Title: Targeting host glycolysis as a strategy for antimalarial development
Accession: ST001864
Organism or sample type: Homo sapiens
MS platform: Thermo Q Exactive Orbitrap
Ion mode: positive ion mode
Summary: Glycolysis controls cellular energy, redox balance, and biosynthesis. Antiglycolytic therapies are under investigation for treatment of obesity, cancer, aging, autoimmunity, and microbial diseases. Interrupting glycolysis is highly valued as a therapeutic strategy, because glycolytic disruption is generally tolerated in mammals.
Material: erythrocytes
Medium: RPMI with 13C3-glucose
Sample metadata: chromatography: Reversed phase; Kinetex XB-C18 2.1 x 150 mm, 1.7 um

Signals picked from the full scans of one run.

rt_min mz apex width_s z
0.05 129.055 8.0e4 7 -
0.06 162.949 6.4e4 4 -
0.06 149.117 4.6e4 6 -
0.14 251.164 5.5e4 19 -
0.14 144.110 4.6e4 5 -
0.18 131.123 6.3e4 9 -
0.18 197.190 5.5e4 28 -
0.19 100.080 8.0e4 9 -
0.19 129.054 7.5e4 11 -
0.19 297.083 5.2e4 13 -
0.20 133.086 4.5e4 6 -
0.21 371.316 4.4e4 8 -
0.22 100.080 6.9e4 4 -
0.22 284.961 5.9e4 18 -
0.22 149.117 5.4e4 20 -
0.24 126.092 4.6e4 17 -
0.24 170.961 4.2e4 8 -
0.26 157.061 4.9e4 5 -
0.26 184.961 4.6e4 7 -
0.26 191.180 4.5e4 9 -
0.27 220.118 2.1e5 6 -
0.27 173.117 5.8e4 16 -
0.27 95.061 5.3e4 23 -
0.27 168.066 5.0e4 8 -
0.27 158.118 4.8e4 6 -
0.27 137.923 4.7e4 6 -
0.27 154.061 4.5e4 3 -
0.28 116.090 5.6e4 38 -
0.28 131.071 5.6e4 20 -
0.28 140.115 4.3e4 7 -
0.29 186.906 6.0e4 10 -
0.29 233.876 5.5e4 5 -
0.29 72.938 5.4e4 11 -
0.29 145.955 5.2e4 7 -
0.29 140.962 5.1e4 7 -
0.29 286.958 4.9e4 4 -
0.29 178.058 4.6e4 8 -
0.31 129.055 7.6e4 9 -
0.31 128.115 5.8e4 26 -
0.33 172.097 6.0e4 20 -
0.33 129.070 6.0e4 10 -
0.33 147.945 5.8e4 3 -
0.33 140.996 5.4e4 9 -
0.33 236.209 5.3e4 11 -
0.33 132.984 5.1e4 5 -
0.33 129.935 5.0e4 4 -
0.33 140.011 4.8e4 5 -
0.34 131.123 6.2e4 15 -
0.34 154.061 5.3e4 20 -
0.34 103.059 4.8e4 5 -
0.36 131.113 6.1e4 18 -
0.36 152.115 4.5e4 5 -
0.39 129.055 6.8e4 5 -
0.39 157.061 4.2e4 3 -
0.45 257.248 6.7e4 19 -
0.45 162.949 6.3e4 6 -
0.45 186.906 6.0e4 14 -
0.45 144.139 5.9e4 5 -
0.45 297.083 5.7e4 23 -
0.45 324.217 5.7e4 13 -
0.46 228.232 8.2e4 26 -
0.46 175.075 4.5e4 7 -
0.48 201.139 5.0e4 12 -
0.48 67.055 4.5e4 5 -
0.51 129.054 6.2e4 9 -
0.51 178.058 4.7e4 6 -
0.51 223.944 4.6e4 9 -
0.51 132.984 4.5e4 8 -
0.52 158.118 5.1e4 16 -
0.52 210.933 4.8e4 18 -
0.52 77.071 4.8e4 18 -
0.55 136.105 5.4e4 14 -
0.55 392.288 5.3e4 22 -
0.55 90.508 5.3e4 9 -
0.55 140.115 4.7e4 9 -
0.56 131.123 6.1e4 8 -
0.57 122.097 5.6e4 38 -
0.57 115.059 5.5e4 30 -
0.57 87.064 4.7e4 22 -
0.57 114.966 4.3e4 5 -
0.58 153.938 6.0e4 37 -
0.58 177.957 5.4e4 18 -
0.58 149.117 5.2e4 9 -
0.58 150.055 5.0e4 5 -
0.58 86.033 4.4e4 7 -
0.60 85.041 4.2e4 5 -
0.62 168.066 4.3e4 4 -
0.63 172.953 6.0e4 5 -
0.63 201.123 5.3e4 39 -
0.63 179.143 5.2e4 9 -
0.64 129.055 7.4e4 9 -
0.64 257.248 6.6e4 22 -
0.64 154.942 5.8e4 9 -
0.64 191.180 4.9e4 11 -
0.64 173.117 4.8e4 17 -
0.65 85.085 4.6e4 11 -
0.66 209.922 6.0e4 18 -
0.66 191.082 5.4e4 16 -
0.66 155.975 5.0e4 11 -
0.66 286.958 4.7e4 18 -
0.66 182.093 4.2e4 7 -
0.67 77.071 5.0e4 5 -
0.67 81.053 4.9e4 9 -
0.67 211.941 4.4e4 3 -
0.74 197.190 4.6e4 11 -
0.74 134.060 4.5e4 5 -
0.74 132.984 4.3e4 6 -
0.75 131.113 6.1e4 19 -
0.75 154.061 5.3e4 6 -
0.75 144.138 4.5e4 3 -
0.76 308.091 8.0e4 10 -
0.76 165.128 6.2e4 38 -
0.76 172.097 5.0e4 8 -
0.76 186.906 4.8e4 9 -
0.77 371.316 4.4e4 9 -
0.78 85.041 4.7e4 6 -
0.80 162.949 6.8e4 21 -
0.80 108.518 5.6e4 6 -
0.80 114.966 5.1e4 7 -
0.80 170.081 4.9e4 9 -
0.81 125.964 6.1e4 15 -
0.82 165.983 5.2e4 9 -
0.83 136.105 4.9e4 10 -
0.83 327.008 4.8e4 5 -
0.83 168.066 4.4e4 7 -
0.84 147.945 6.5e4 31 -
0.84 172.953 5.8e4 7 -
0.84 95.061 5.7e4 14 -
0.84 284.961 5.5e4 4 -
0.84 180.066 5.4e4 6 -
0.84 225.185 5.4e4 16 -
0.84 126.066 5.3e4 34 -
0.84 170.961 5.2e4 5 -
0.84 175.108 5.1e4 11 -
0.84 329.005 4.9e4 13 -
0.84 145.955 4.8e4 8 -
0.84 171.960 4.8e4 15 -
0.84 293.855 4.6e4 12 -
0.85 128.971 5.1e4 15 -
0.85 223.169 5.0e4 5 -
0.86 74.063 7.1e4 5 -
0.86 211.941 5.2e4 9 -
0.89 303.884 9.3e4 27 -
0.89 204.967 7.0e4 41 -
0.89 159.962 5.7e4 18 -
0.89 223.944 5.7e4 18 -
0.89 209.922 4.4e4 10 -
0.90 79.025 2.3e5 7 -
0.91 188.071 2.6e5 28 -
0.91 79.026 1.1e5 11 -
0.91 129.055 7.5e4 3 -
0.92 251.829 2.6e5 7 -
0.92 101.029 2.2e5 7 -
0.92 152.983 2.1e5 3 -
0.92 205.097 1.4e5 19 -
0.92 140.962 9.0e4 16 -
0.92 72.938 8.4e4 26 -
0.92 112.967 7.0e4 26 -
0.93 94.546 2.5e5 3 -
0.93 153.017 1.5e5 4 -
0.93 87.005 6.6e4 22 -
0.94 294.992 2.8e5 3 -
0.94 203.007 1.5e5 4 -
0.94 193.048 1.2e5 3 -
0.94 98.962 6.8e4 39 -
0.95 164.067 2.8e5 6 -
0.95 184.030 2.1e5 4 -
0.95 101.978 1.9e5 4 -
0.95 227.945 1.7e5 5 -
0.95 252.884 1.7e5 4 -
0.95 207.986 1.7e5 4 -
0.95 121.986 1.4e5 3 -
0.95 236.927 1.4e5 3 -
0.95 145.001 1.3e5 3 -
0.95 254.881 1.2e5 4 -
0.95 184.970 1.2e5 4 -
0.95 234.929 1.1e5 3 -
0.95 176.033 1.1e5 3 -
0.95 250.961 9.7e4 4 -
0.95 159.965 8.2e4 33 -
0.96 112.539 2.5e5 5 -
0.96 77.009 2.4e5 6 -
0.96 256.984 2.0e5 3 -
0.96 142.035 2.0e5 6 -
0.96 68.983 2.0e5 6 -
0.96 262.913 1.9e5 5 -
0.96 163.045 1.8e5 5 -
0.96 198.926 1.8e5 3 -
0.96 91.046 1.8e5 5 -
0.96 112.986 1.7e5 3 -
0.96 225.937 1.7e5 3 -
0.96 200.923 1.6e5 3 -
0.96 93.603 1.6e5 5 -
0.96 85.089 1.6e5 7 -
0.96 76.965 1.6e5 3 -
0.96 248.953 1.5e5 3 -
0.96 137.012 1.4e5 5 -
0.96 96.972 1.4e5 3 -
0.96 71.532 1.4e5 6 -
0.96 108.558 1.4e5 5 -
0.96 101.532 1.3e5 4 -
0.96 186.061 1.2e5 4 -
0.96 160.046 1.2e5 5 -
0.96 272.191 1.1e5 7 -
0.96 170.066 1.0e5 3 -
0.96 198.209 9.7e4 3 -
0.96 173.078 9.6e4 3 -
0.96 160.028 9.0e4 3 -
0.97 89.524 2.6e5 7 -
0.97 168.445 2.6e5 6 -
0.97 74.532 2.5e5 7 -
0.97 146.996 2.4e5 5 -
0.97 252.163 2.3e5 7 -
0.97 84.038 2.2e5 7 -
0.97 74.033 2.1e5 6 -
0.97 210.952 1.8e5 3 -
0.97 171.099 1.6e5 6 -
0.97 192.062 1.5e5 5 -
0.97 174.025 1.3e5 5 -
0.97 98.551 1.2e5 6 -
0.97 74.034 9.2e4 4 -
0.97 95.546 9.1e4 5 -
0.97 89.546 8.5e4 4 -
0.99 80.035 2.8e5 7 -
0.99 265.016 2.5e5 5 -
0.99 157.170 2.0e5 6 -
0.99 223.989 2.0e5 4 -
1.00 158.165 2.8e5 7 -
1.00 256.813 2.4e5 3 -
1.00 312.835 2.2e5 3 -
1.00 98.919 2.2e5 5 -
1.00 294.863 2.0e5 3 -
1.00 151.009 1.6e5 4 -
1.00 219.984 1.5e5 3 -
1.00 220.981 1.4e5 3 -
1.00 80.949 1.1e5 3 -
1.00 213.146 9.8e4 8 -
1.01 123.595 2.0e5 11 -
1.01 378.825 1.3e5 3 -
1.01 462.787 1.3e5 3 -
1.01 268.960 1.3e5 3 -
1.01 446.813 1.1e5 3 -
1.01 296.861 9.9e4 3 -
1.01 278.890 9.8e4 3 -
1.01 240.165 8.2e4 7 -
1.02 250.868 2.2e5 7 -
1.02 99.532 2.0e5 10 -
1.02 334.911 1.6e5 3 -
1.02 220.931 1.6e5 5 -
1.02 414.215 1.6e5 11 -
1.02 204.957 1.3e5 5 -
1.02 350.885 1.2e5 4 -
1.02 232.897 1.2e5 6 -
1.03 356.906 1.2e5 4 -
1.03 272.943 1.1e5 5 -
1.03 324.862 1.0e5 3 -
1.03 676.777 9.2e4 3 -
1.04 556.778 2.6e5 4 -
1.04 540.803 2.5e5 5 -
1.04 336.843 2.2e5 6 -
1.04 268.840 2.2e5 7 -
1.04 440.867 2.2e5 5 -
1.04 400.820 2.1e5 6 -
1.04 474.813 2.0e5 5 -
1.04 624.765 1.9e5 4 -
1.04 390.851 1.8e5 5 -
1.04 524.829 1.7e5 4 -
1.04 608.790 1.5e5 4 -
1.04 458.839 1.5e5 4 -
1.04 406.825 1.4e5 5 -
1.04 692.752 1.4e5 3 -
1.04 640.740 1.4e5 4 -
1.04 468.807 1.4e5 5 -
1.04 490.788 1.3e5 3 -
1.04 261.110 1.2e5 11 -
1.04 558.775 1.2e5 3 -
1.04 284.814 1.2e5 7 -
1.04 776.712 1.2e5 3 -
1.04 626.762 1.1e5 3 -
1.04 542.801 1.1e5 3 -
1.04 710.723 9.3e4 3 -
1.04 792.684 9.1e4 3 -
1.04 374.877 9.0e4 3 -
1.05 418.791 2.5e5 7 -
1.05 568.742 2.4e5 7 -
1.05 488.790 2.3e5 6 -
1.05 586.714 2.2e5 7 -
1.05 122.930 2.0e5 5 -
1.05 600.690 2.0e5 6 -
1.05 448.741 2.0e5 5 -
1.05 486.778 1.8e5 6 -
1.05 570.740 1.8e5 5 -
1.05 708.725 1.5e5 3 -
1.05 788.677 1.4e5 5 -
1.05 722.688 1.4e5 5 -
1.05 520.724 1.2e5 4 -
1.05 402.817 1.2e5 5 -
1.05 554.766 9.9e4 4 -
1.05 332.832 8.9e4 5 -
1.05 724.698 8.7e4 3 -
1.05 572.755 8.5e4 3 -
1.06 196.857 1.7e5 7 -
1.06 636.730 1.6e5 5 -
1.06 552.768 1.4e5 5 -
1.06 704.716 1.1e5 5 -
1.06 319.113 1.0e5 7 -
1.06 229.084 9.5e4 7 -
1.07 584.716 2.9e5 5 -
1.07 652.704 2.4e5 6 -
1.07 720.691 2.1e5 5 -
1.07 738.662 2.1e5 5 -
1.07 804.651 1.8e5 5 -
1.07 838.597 1.6e5 4 -
1.07 684.651 1.3e5 5 -
1.07 199.048 1.2e5 5 -
1.07 177.061 1.1e5 6 -
1.07 276.996 8.4e4 3 -
1.07 768.611 8.3e4 4 -
1.08 882.667 2.9e5 4 -
1.08 318.118 2.9e5 10 -
1.08 253.120 2.8e5 10 -
1.08 564.795 2.8e5 5 -
1.08 210.882 2.8e5 5 -
1.08 462.862 2.6e5 5 -
1.08 360.958 2.6e5 5 -
1.08 480.834 2.5e5 5 -
1.08 668.677 2.5e5 5 -
1.08 249.052 2.5e5 10 -
1.08 736.665 2.4e5 5 -
1.08 446.792 2.4e5 4 -
1.08 654.701 2.3e5 5 -
1.08 532.703 2.2e5 6 -
1.08 534.700 2.2e5 6 -
1.08 670.675 2.2e5 5 -
1.08 710.654 2.1e5 4 -
1.08 628.691 2.1e5 4 -
1.08 462.766 2.1e5 3 -
1.08 514.780 2.1e5 5 -
1.08 138.032 2.1e5 10 -
1.08 226.952 2.0e5 6 -
1.08 752.638 2.0e5 5 -
1.08 171.053 2.0e5 7 -
1.08 862.602 1.9e5 4 -
1.08 602.688 1.9e5 5 -
1.08 231.099 1.9e5 10 -
1.08 546.728 1.9e5 4 -
1.08 716.744 1.9e5 4 -
1.08 598.741 1.9e5 3 -
1.08 698.772 1.9e5 4 -
1.08 800.705 1.9e5 4 -
1.08 822.623 1.8e5 5 -
1.08 782.733 1.8e5 4 -
1.08 348.806 1.8e5 7 -
1.08 806.650 1.8e5 5 -
1.08 820.625 1.8e5 5 -
1.08 284.137 1.8e5 5 -
1.08 864.602 1.7e5 4 -
1.08 754.636 1.6e5 5 -
1.08 866.693 1.6e5 4 -
1.08 362.830 1.6e5 3 -
1.08 344.984 1.6e5 5 -
1.08 686.649 1.5e5 5 -
1.08 632.783 1.5e5 3 -
1.08 766.666 1.5e5 3 -
1.08 898.642 1.5e5 3 -
1.08 153.100 1.5e5 7 -
1.08 750.691 1.5e5 3 -
1.08 450.739 1.4e5 5 -
1.08 638.727 1.4e5 5 -
1.08 712.653 1.4e5 4 -
1.08 246.181 1.3e5 6 -
1.08 158.964 1.3e5 5 -
1.08 376.932 1.3e5 3 -
1.08 614.715 1.3e5 3 -
1.08 430.818 1.3e5 4 -
1.08 310.913 1.3e5 4 -
1.08 614.811 1.3e5 4 -
1.08 187.073 1.2e5 9 -
1.08 201.016 1.2e5 3 -
1.08 836.599 1.2e5 5 -
1.08 790.675 1.2e5 5 -
1.08 378.900 1.2e5 4 -
1.08 212.852 1.2e5 7 -
1.08 770.610 1.2e5 3 -
1.08 666.728 1.2e5 3 -
1.08 698.676 1.1e5 3 -
1.08 890.611 1.1e5 4 -
1.08 211.007 1.1e5 4 -
1.08 872.638 1.1e5 3 -
1.08 222.037 1.1e5 4 -
1.08 328.885 9.9e4 3 -
1.08 364.780 9.9e4 5 -
1.08 108.949 9.8e4 5 -
1.08 350.803 9.8e4 4 -
1.08 512.906 9.7e4 3 -
1.08 498.805 9.4e4 3 -
1.08 794.615 9.2e4 3 -
1.08 66.082 9.0e4 3 -
1.08 396.872 8.8e4 3 -
1.08 772.702 8.7e4 3 -
